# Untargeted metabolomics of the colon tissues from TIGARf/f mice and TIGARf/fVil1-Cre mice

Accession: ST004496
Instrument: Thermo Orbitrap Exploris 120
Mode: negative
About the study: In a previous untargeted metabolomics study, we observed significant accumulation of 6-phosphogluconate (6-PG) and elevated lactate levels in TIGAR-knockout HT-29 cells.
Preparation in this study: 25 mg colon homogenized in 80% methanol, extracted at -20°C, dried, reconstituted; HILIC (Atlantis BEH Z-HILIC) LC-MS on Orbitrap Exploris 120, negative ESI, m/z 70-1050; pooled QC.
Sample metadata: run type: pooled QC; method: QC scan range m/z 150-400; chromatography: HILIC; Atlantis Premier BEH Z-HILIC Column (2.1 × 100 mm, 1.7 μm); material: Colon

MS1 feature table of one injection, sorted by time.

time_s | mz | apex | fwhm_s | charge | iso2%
250 | 169.027 | 4.9e3 | 6 | - | -
250 | 362.102 | 4.4e3 | 3 | - | -
250 | 194.956 | 3.9e3 | 7 | - | -
250 | 338.937 | 3.9e3 | 7 | - | -
250 | 274.961 | 3.7e3 | 7 | - | -
250 | 174.931 | 3.4e3 | 5 | - | -
250 | 170.035 | 3.4e3 | 3 | - | -
250 | 267.233 | 3.3e3 | 19 | - | -
250 | 360.989 | 3.3e3 | 7 | - | -
250 | 249.956 | 3.2e3 | 6 | - | -
251 | 196.903 | 1.0e4 | 23 | - | -
251 | 365.956 | 9.1e3 | 8 | - | -
251 | 235.979 | 4.4e3 | 4 | - | -
251 | 219.956 | 4.2e3 | 10 | - | -
251 | 228.077 | 3.6e3 | 5 | - | -
251 | 206.922 | 3.1e3 | 6 | - | -
251 | 176.010 | 6.9e3 | 4 | - | -
251 | 216.989 | 4.1e3 | 9 | - | -
252 | 228.969 | 1.4e4 | 7 | - | -
252 | 192.959 | 7.6e3 | 7 | - | -
252 | 336.910 | 5.5e3 | 8 | - | -
252 | 384.938 | 5.3e3 | 9 | - | -
252 | 384.945 | 4.2e3 | 9 | - | -
252 | 282.057 | 3.8e3 | 2 | - | -
252 | 262.913 | 3.3e3 | 36 | - | -
252 | 231.069 | 9.7e3 | 7 | - | -
252 | 218.168 | 6.9e3 | 6 | - | -
252 | 165.894 | 5.3e3 | 9 | - | -
252 | 230.085 | 4.8e3 | 5 | - | -
253 | 168.997 | 7.2e3 | 11 | - | -
253 | 313.931 | 4.1e3 | 8 | - | -
253 | 188.985 | 4.1e3 | 11 | - | -
253 | 264.016 | 3.7e3 | 14 | - | -
253 | 206.155 | 3.5e3 | 25 | - | -
253 | 159.939 | 2.0e4 | 3 | 1 | 42
253 | 238.913 | 1.4e4 | 2 | - | -
253 | 370.868 | 3.9e3 | 8 | - | -
253 | 176.072 | 3.4e3 | 9 | - | -
254 | 383.106 | 1.4e4 | 6 | - | -
254 | 197.963 | 5.0e3 | 5 | - | -
